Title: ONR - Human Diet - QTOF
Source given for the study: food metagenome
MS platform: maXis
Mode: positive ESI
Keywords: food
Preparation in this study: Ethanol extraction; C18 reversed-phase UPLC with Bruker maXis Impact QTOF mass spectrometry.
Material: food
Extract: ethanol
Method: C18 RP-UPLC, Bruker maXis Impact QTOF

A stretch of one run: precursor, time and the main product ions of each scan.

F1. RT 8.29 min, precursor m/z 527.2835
(71.0840,2)|(123.1139,2)|(185.0791,2)|(215.0173,11)|(311.2941,2)|(313.2733,38)|(314.2754,8)|(315.2788,3)|(353.2646,2)|(439.2665,2)|(485.2715,5)|(486.2837,2)|(527.2836,100)

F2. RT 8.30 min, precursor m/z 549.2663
(104.9917,24)|(118.9731,15)|(119.0074,38)|(123.1169,12)|(132.9848,12)|(137.0201,23)|(147.0039,73)|(162.9958,93)|(164.0007,10)|(190.9950,20)|(301.2116,71)|(302.2142,30)|(313.2734,11)|(375.2432,35)|(489.2481,15)|(547.3665,11)|(549.2652,100)

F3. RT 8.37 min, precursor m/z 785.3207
(151.0002,95)|(152.0027,6)|(184.0728,31)|(239.2359,10)|(240.2411,3)|(257.0276,41)|(313.2740,26)|(314.2779,5)|(319.2615,15)|(320.2637,4)|(355.2838,19)|(356.2876,4)|(365.2683,3)|(381.2636,10)|(383.2781,5)|(403.2480,4)|(409.2594,45)|(410.2639,12)|(421.2531,3)|(431.2408,84)|(432.2426,19)|(433.2429,3)|(435.2778,3)|(447.2716,4)|(449.2512,79)|(450.2551,24)|(451.2580,3)|(491.2611,54)|(492.2639,15)|(493.2668,3)|(529.2993,4)|(551.2827,100)|(552.2863,31)|(553.2913,7)|(725.2986,3)|(785.3192,89)

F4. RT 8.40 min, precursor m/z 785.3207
(150.9998,41)|(152.0030,4)|(184.0731,100)|(185.0748,4)|(239.2406,4)|(257.0270,13)|(258.0288,3)|(313.2744,17)|(319.2629,8)|(355.2831,7)|(356.2857,4)|(365.2668,4)|(381.2634,7)|(403.2477,4)|(409.2558,18)|(410.2634,8)|(421.2626,3)|(431.2413,40)|(432.2460,9)|(449.2522,42)|(450.2564,6)|(463.2642,3)|(491.2635,27)|(492.2624,9)|(551.2845,39)|(552.2820,15)|(785.3195,37)

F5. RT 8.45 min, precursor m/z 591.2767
(104.9914,57)|(137.0187,6)|(158.9652,13)|(174.9962,8)|(257.2512,9)|(275.2003,5)|(279.0079,26)|(301.2115,47)|(302.2144,17)|(313.2729,100)|(314.2778,23)|(375.2495,32)|(376.2517,13)|(449.2487,25)|(450.2495,7)|(465.2834,19)|(588.5554,6)|(591.2756,41)

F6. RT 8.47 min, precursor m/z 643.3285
(283.2603,3)|(289.0580,4)|(313.2747,17)|(314.2791,2)|(331.0638,18)|(541.3021,3)|(583.2993,6)|(641.3729,3)|(643.3291,100)

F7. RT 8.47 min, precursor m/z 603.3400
(71.0851,6)|(109.0297,5)|(109.0974,10)|(171.0274,39)|(172.0272,5)|(189.0392,5)|(213.0385,12)|(239.2331,6)|(271.1155,5)|(313.2751,100)|(314.2750,29)|(353.2635,6)|(355.2812,9)|(381.2638,21)|(409.2587,33)|(410.2640,13)|(543.3118,5)|(601.5341,5)

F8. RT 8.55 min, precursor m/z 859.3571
(184.0733,6)|(213.0389,4)|(313.2737,12)|(355.2892,3)|(379.2850,3)|(409.2607,3)|(505.0858,4)|(513.2239,2)|(547.0897,9)|(569.2971,5)|(570.3102,2)|(591.2758,2)|(643.3237,3)|(711.3351,2)|(755.3331,2)|(771.3430,5)|(772.3537,4)|(799.3304,5)|(800.3356,2)|(817.3386,5)|(859.3579,100)

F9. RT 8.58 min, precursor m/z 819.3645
(97.1066,5)|(117.0510,6)|(171.0301,13)|(184.0729,100)|(185.0748,9)|(193.0854,6)|(213.0398,11)|(239.2334,6)|(267.0129,16)|(301.2128,5)|(306.2794,9)|(313.2772,14)|(341.3056,13)|(355.2847,17)|(381.2662,6)|(385.1961,6)|(399.2704,6)|(409.2575,21)|(410.2652,8)|(437.2850,6)|(469.2815,10)|(487.2872,8)|(488.2940,5)|(513.2234,5)|(515.3215,7)|(675.6212,5)|(816.6332,5)|(817.6594,7)|(819.3608,7)

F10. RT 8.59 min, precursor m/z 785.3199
(151.0005,45)|(171.0278,2)|(184.0734,43)|(185.0763,3)|(239.2382,6)|(257.0279,20)|(313.2744,16)|(314.2740,2)|(319.2608,7)|(320.2612,2)|(355.2856,8)|(381.2671,5)|(383.2839,6)|(409.2586,22)|(410.2614,6)|(431.2410,34)|(432.2421,9)|(435.2687,2)|(447.2715,5)|(449.2516,34)|(450.2523,10)|(463.2640,3)|(469.2782,2)|(491.2611,25)|(492.2642,7)|(547.0873,3)|(551.2838,40)|(552.2865,12)|(569.2952,5)|(591.2756,3)|(697.3074,8)|(698.3047,3)|(726.2986,2)|(743.3082,7)|(744.3090,3)|(785.3205,100)

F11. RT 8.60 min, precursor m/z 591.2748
(104.9917,75)|(105.9963,4)|(137.0181,37)|(147.0027,20)|(158.9661,12)|(163.0015,5)|(279.0099,5)|(301.2122,100)|(302.2177,21)|(313.2727,37)|(314.2842,11)|(341.3062,6)|(353.2657,6)|(375.2474,64)|(376.2490,14)|(421.2592,11)|(422.2616,4)|(423.2708,4)|(435.2646,5)|(449.2495,64)|(450.2594,9)|(451.2603,4)|(465.2808,50)|(466.2841,18)|(471.2327,13)|(472.2431,4)|(481.2744,8)|(482.2772,5)|(531.2563,15)|(588.5513,7)|(589.4287,66)|(591.2724,93)

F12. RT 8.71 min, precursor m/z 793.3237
(104.9926,7)|(118.9717,6)|(125.0038,5)|(147.0033,7)|(148.9838,4)|(158.9660,5)|(162.9954,5)|(184.0726,100)|(185.0765,11)|(236.9991,8)|(277.2155,13)|(279.0092,5)|(491.2310,5)|(559.2781,14)|(577.2950,13)|(578.2903,5)|(601.3088,5)|(605.5488,12)|(611.4756,6)|(619.3079,6)|(751.2989,6)|(793.3209,30)

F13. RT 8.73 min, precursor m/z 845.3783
(171.0273,4)|(184.0734,16)|(185.0761,3)|(271.0426,4)|(289.0521,13)|(331.0651,10)|(341.3042,12)|(342.3060,5)|(417.0546,4)|(417.2610,5)|(437.2951,7)|(438.2909,4)|(460.2756,5)|(505.0811,21)|(506.0896,8)|(611.3400,7)|(612.3504,4)|(653.3529,11)|(654.3533,4)|(659.6028,5)|(757.3756,7)|(845.3746,100)

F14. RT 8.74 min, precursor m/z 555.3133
(85.1013,3)|(95.0838,5)|(109.0993,3)|(111.1152,3)|(215.0159,31)|(267.2686,7)|(285.2773,4)|(341.3055,100)|(342.3077,22)|(552.6285,10)|(553.2559,17)|(555.3144,23)

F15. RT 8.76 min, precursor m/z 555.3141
(85.1003,7)|(95.0862,9)|(111.1179,5)|(153.0195,4)|(199.1307,5)|(215.0167,40)|(216.0205,7)|(267.1197,3)|(283.2615,4)|(285.2811,4)|(311.3003,4)|(341.3058,100)|(342.3101,30)|(343.3158,4)|(551.6282,5)|(552.6427,18)|(553.2667,7)|(555.3080,23)

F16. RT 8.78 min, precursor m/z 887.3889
(117.0530,4)|(151.0002,17)|(171.0288,6)|(257.0284,4)|(267.2693,3)|(283.0147,6)|(289.0519,3)|(331.0643,92)|(332.0663,12)|(333.0690,4)|(341.3046,8)|(383.3171,4)|(409.2984,4)|(437.2901,21)|(438.2969,6)|(459.2726,13)|(460.2774,4)|(477.2843,13)|(478.2909,5)|(519.2916,9)|(520.3077,3)|(529.3323,3)|(571.3482,5)|(579.3154,13)|(580.3207,6)|(593.3326,3)|(653.3513,95)|(654.3551,37)|(655.3597,5)|(887.3887,100)

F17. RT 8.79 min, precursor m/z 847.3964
(85.1012,4)|(171.0291,14)|(184.0740,4)|(189.0388,3)|(213.0394,25)|(231.0506,5)|(245.0697,4)|(267.2692,5)|(285.0204,4)|(341.3067,23)|(342.3074,8)|(383.3149,10)|(384.3168,3)|(409.2956,6)|(417.0647,3)|(437.2878,22)|(438.2922,6)|(505.0800,20)|(515.3187,3)|(555.3027,3)|(557.3295,18)|(558.3336,5)|(629.3457,4)|(660.5884,3)|(741.3644,5)|(757.3561,7)|(758.3659,4)|(803.3665,4)|(845.3771,100)|(847.3912,14)

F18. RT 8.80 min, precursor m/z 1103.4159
(437.2924,7)|(443.0763,4)|(459.0781,4)|(505.0852,3)|(547.0922,89)|(548.0927,18)|(549.0919,7)|(579.3138,4)|(809.3536,4)|(869.3765,48)|(870.3768,13)|(871.3828,5)|(1103.4143,100)

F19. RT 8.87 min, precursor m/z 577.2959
(104.9914,27)|(118.9723,11)|(119.0079,37)|(132.9935,5)|(137.0180,7)|(147.0019,50)|(148.9803,8)|(158.9662,6)|(162.9985,53)|(174.9961,9)|(190.9934,6)|(271.1121,4)|(329.2433,71)|(330.2484,16)|(403.2814,25)|(404.2791,8)|(517.2780,15)|(575.4172,5)|(577.2957,100)

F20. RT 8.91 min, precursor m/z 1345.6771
(150.9997,6)|(257.0274,5)|(437.2911,3)|(459.2713,7)|(477.2826,5)|(519.2947,7)|(579.3137,38)|(580.3167,10)|(813.3499,100)|(814.3555,39)|(815.3542,11)

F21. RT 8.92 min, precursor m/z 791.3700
(95.0857,4)|(171.0294,9)|(184.0728,100)|(185.0770,8)|(189.0401,4)|(213.0397,12)|(231.0504,4)|(267.0128,5)|(267.2699,9)|(341.3056,22)|(342.3090,3)|(383.3162,23)|(384.3195,4)|(409.2943,7)|(427.3084,4)|(437.2887,33)|(438.2934,10)|(455.3004,4)|(469.3134,5)|(497.3131,8)|(498.3177,3)|(515.3215,16)|(516.3212,6)|(557.3297,11)|(558.3336,5)|(577.3007,5)|(619.3153,4)|(788.6179,4)|(789.5316,6)|(789.6157,4)

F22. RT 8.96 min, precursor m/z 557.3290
(199.1344,19)|(215.0190,10)|(226.9536,13)|(341.3045,65)|(437.2909,12)|(438.2972,11)|(555.3138,100)

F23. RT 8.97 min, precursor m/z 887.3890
(117.0517,1)|(150.9998,5)|(171.0272,1)|(257.0219,1)|(283.0191,2)|(289.0573,1)|(331.0633,31)|(332.0637,2)|(341.3057,5)|(342.3100,2)|(383.3148,3)|(437.2911,10)|(438.2921,4)|(459.2721,4)|(460.2804,1)|(477.2787,5)|(478.2880,1)|(519.2923,2)|(529.3331,1)|(547.0926,13)|(548.0983,2)|(571.3542,3)|(579.3147,5)|(580.3080,1)|(593.3266,2)|(621.1300,2)|(633.2889,1)|(653.3548,29)|(654.3528,10)|(655.3586,3)|(671.3532,1)|(799.3798,2)|(800.3791,1)|(827.3690,1)|(845.3730,1)|(887.3874,100)

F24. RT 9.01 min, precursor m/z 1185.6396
(257.0269,42)|(258.0316,4)|(341.3053,8)|(355.2855,16)|(356.2880,3)|(377.2664,8)|(597.3242,36)|(598.3280,11)|(611.3035,100)|(612.3057,30)|(613.3078,9)

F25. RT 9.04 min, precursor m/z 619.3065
(104.9918,5)|(269.9382,4)|(287.9474,4)|(289.9450,5)|(290.9276,4)|(291.9369,5)|(292.9249,4)|(329.2427,4)|(329.9566,3)|(331.9546,11)|(333.9503,4)|(341.3059,3)|(351.9612,8)|(353.9567,3)|(373.9641,3)|(393.9716,25)|(395.9644,4)|(411.9805,4)|(413.9774,17)|(415.9724,11)|(455.9881,16)|(457.9850,6)|(475.9931,21)|(477.9901,39)|(478.9859,3)|(540.0059,100)|(541.0109,8)|(558.0159,36)|(616.5049,3)|(619.3107,4)

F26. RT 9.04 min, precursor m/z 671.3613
(133.1004,2)|(243.0488,3)|(289.0537,13)|(290.0547,3)|(331.0635,19)|(332.0659,3)|(341.3038,19)|(342.3065,4)|(383.3169,5)|(384.3158,4)|(555.3159,5)|(569.3214,2)|(597.3291,3)|(611.3456,6)|(612.3418,2)|(669.3176,2)|(671.3596,100)

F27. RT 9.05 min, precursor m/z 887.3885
(117.0564,1)|(171.0260,1)|(193.0082,1)|(213.0395,3)|(257.0291,1)|(267.2692,1)|(283.0177,1)|(331.0677,2)|(341.3055,8)|(342.3116,2)|(383.3130,4)|(384.3189,1)|(399.0544,1)|(437.2905,3)|(438.2897,1)|(459.0742,2)|(497.3145,1)|(505.0808,3)|(547.0922,9)|(548.0880,2)|(557.3333,3)|(558.3336,1)|(597.3226,3)|(598.3290,1)|(653.3394,1)|(671.3611,2)|(672.3743,1)|(783.3766,2)|(799.3713,5)|(800.3767,2)|(801.3738,1)|(827.3677,3)|(828.3723,1)|(845.3799,2)|(846.3784,1)|(887.3875,100)

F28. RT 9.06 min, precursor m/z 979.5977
(240.9609,1)|(306.2853,3)|(307.2820,2)|(308.2952,2)|(383.3236,1)|(575.5101,3)|(576.5067,1)|(611.3079,4)|(633.2852,2)|(683.3533,4)|(699.3556,3)|(700.3580,2)|(909.3828,2)|(910.3878,1)|(979.5936,100)

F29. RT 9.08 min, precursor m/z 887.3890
(117.0559,7)|(171.0283,11)|(208.9951,6)|(213.0399,45)|(267.2711,16)|(341.3053,47)|(342.3085,8)|(383.3151,53)|(384.3162,9)|(409.2932,7)|(411.3057,5)|(415.2337,12)|(437.2917,51)|(438.2909,16)|(457.2457,9)|(469.3162,6)|(475.2575,11)|(476.2657,6)|(477.2537,6)|(497.3152,6)|(505.0812,16)|(506.0849,6)|(541.2470,16)|(543.2455,19)|(545.2474,7)|(547.0894,6)|(557.3291,34)|(558.3372,11)|(571.2455,6)|(587.2743,16)|(588.2811,7)|(589.2632,9)|(799.3683,5)|(803.3004,6)|(829.3788,5)|(887.3874,100)

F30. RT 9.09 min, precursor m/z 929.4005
(117.0556,12)|(151.0001,13)|(213.0463,4)|(257.0274,15)|(285.0588,4)|(298.9150,5)|(313.0511,4)|(341.3030,10)|(373.0744,100)|(374.0797,17)|(375.0787,7)|(383.3160,14)|(437.2878,14)|(438.2925,8)|(457.2350,4)|(459.2712,12)|(460.2814,5)|(475.2716,5)|(477.2799,13)|(519.2953,8)|(543.2536,4)|(557.3275,8)|(579.3250,15)|(580.3124,11)|(587.2725,13)|(589.2759,6)|(695.3606,92)|(696.3627,26)|(697.3642,6)|(698.3782,5)|(711.2003,4)|(803.3060,7)|(813.3470,8)|(814.3675,5)|(858.3291,5)|(929.3978,100)

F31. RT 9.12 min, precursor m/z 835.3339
(104.9924,35)|(137.0190,15)|(158.9650,15)|(174.9978,12)|(184.0719,15)|(257.0275,10)|(279.0045,12)|(329.2455,34)|(330.2497,11)|(341.3048,16)|(342.3103,6)|(403.2803,46)|(404.2845,9)|(411.3090,15)|(431.2803,6)|(473.2808,6)|(477.2786,34)|(493.3124,11)|(494.3172,10)|(499.2654,43)|(500.2750,14)|(561.2924,6)|(573.2644,9)|(577.5186,10)|(597.3293,5)|(601.2864,18)|(619.3063,100)|(620.3080,26)|(621.3091,10)|(687.2988,8)|(715.2949,23)|(716.2914,11)|(793.3158,7)|(832.4643,6)|(833.5532,18)|(835.3298,52)

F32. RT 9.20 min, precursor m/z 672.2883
(117.0538,11)|(137.0553,7)|(159.0652,11)|(171.0275,8)|(185.0462,7)|(187.9911,7)|(190.9855,15)|(208.9937,26)|(213.0390,12)|(223.0945,10)|(237.1118,8)|(243.0856,10)|(331.0056,6)|(341.2029,8)|(341.3044,100)|(342.3090,20)|(359.2026,9)|(381.3039,6)|(383.3192,19)|(415.2347,34)|(416.2425,14)|(417.2307,19)|(437.2861,12)|(457.2555,7)|(458.2479,10)|(459.2469,11)|(473.2560,6)|(475.2536,28)|(476.2602,10)|(477.2791,10)|(483.2575,6)|(543.2518,9)|(546.2495,6)|(571.2543,6)|(587.2775,19)|(619.3063,17)

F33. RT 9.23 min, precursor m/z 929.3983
(117.0538,5)|(151.0005,6)|(257.0271,5)|(341.3102,5)|(373.0749,23)|(374.0756,3)|(375.0746,2)|(383.3187,3)|(384.3226,2)|(405.2921,2)|(411.3059,2)|(437.2856,6)|(438.2970,2)|(459.2670,3)|(460.2840,2)|(477.2802,4)|(519.2972,5)|(547.0854,2)|(579.3106,7)|(580.3195,2)|(589.1060,5)|(597.3258,3)|(598.3218,2)|(613.3563,3)|(619.3092,3)|(695.3599,29)|(696.3668,12)|(697.3660,3)|(713.3977,2)|(813.3530,10)|(814.3488,5)|(825.3909,2)|(869.3931,2)|(887.3891,3)|(929.3989,100)

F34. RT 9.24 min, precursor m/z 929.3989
(117.0549,2)|(150.9996,5)|(159.0632,1)|(213.0495,1)|(253.0334,1)|(257.0256,5)|(341.3041,5)|(342.3050,2)|(355.0639,3)|(373.0727,31)|(374.0773,5)|(383.3214,3)|(411.3130,2)|(437.2866,7)|(438.2939,1)|(439.2907,1)|(459.2667,5)|(460.2729,1)|(477.2811,5)|(519.2852,3)|(537.2909,1)|(547.0863,2)|(579.3120,6)|(580.3171,3)|(589.0971,5)|(597.3246,4)|(598.3312,3)|(619.3022,2)|(695.3602,25)|(696.3636,12)|(697.3572,2)|(813.3434,4)|(814.3544,3)|(869.3806,2)|(929.3959,100)

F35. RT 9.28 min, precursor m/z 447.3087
(301.2122,59)|(302.2144,5)|(373.2326,100)|(374.2350,24)|(445.2521,10)

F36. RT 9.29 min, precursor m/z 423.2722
(123.0392,5)|(184.8870,9)|(221.0581,5)|(321.1435,7)|(351.2480,6)|(421.2258,10)|(423.2711,100)

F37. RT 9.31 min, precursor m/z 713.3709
(95.0851,4)|(97.1001,2)|(117.0519,3)|(190.9887,2)|(213.1077,2)|(257.0247,7)|(285.0553,2)|(313.0517,2)|(331.0623,3)|(341.3042,23)|(342.3199,5)|(373.0757,43)|(374.0823,3)|(385.2341,2)|(477.2890,2)|(509.3074,6)|(510.3065,2)|(555.3098,3)|(575.5002,16)|(576.5041,5)|(597.3239,22)|(598.3251,15)|(599.3311,3)|(654.3572,3)|(713.3729,100)

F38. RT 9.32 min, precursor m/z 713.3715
(113.0950,1)|(117.0538,2)|(123.1173,2)|(197.0780,1)|(225.0356,1)|(257.0305,2)|(285.0530,2)|(313.0466,2)|(331.0606,3)|(337.2743,1)|(341.3040,20)|(342.3060,4)|(343.3090,1)|(373.0743,29)|(374.0798,3)|(383.3153,2)|(385.2316,2)|(429.0948,1)|(510.3137,1)|(537.2981,1)|(555.3146,2)|(575.5063,11)|(576.5101,3)|(597.3243,17)|(598.3300,6)|(599.3312,1)|(611.3374,3)|(612.3486,1)|(625.3515,1)|(653.3562,5)|(654.3512,2)|(713.3720,100)

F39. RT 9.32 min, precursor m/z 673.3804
(117.0547,15)|(171.0280,5)|(185.0453,7)|(213.0394,47)|(214.0430,5)|(341.3051,100)|(342.3091,21)|(383.3155,7)|(409.2962,4)|(437.2936,17)|(438.2901,6)|(613.3618,6)|(670.4500,4)|(671.4917,9)

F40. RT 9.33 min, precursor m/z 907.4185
(97.0996,5)|(117.0552,11)|(159.0642,30)|(160.0672,4)|(171.0307,8)|(184.0747,3)|(185.0459,6)|(189.0350,3)|(203.0572,3)|(213.0409,23)|(267.0142,10)|(267.2656,9)|(273.0605,6)|(291.0739,8)|(305.9774,5)|(327.0336,3)|(333.0804,5)|(341.3027,6)|(342.3086,3)|(383.3154,100)|(384.3189,26)|(385.3190,8)|(409.2948,5)|(437.2908,18)|(438.2922,9)|(557.3533,4)|(713.3677,5)|(829.3878,3)
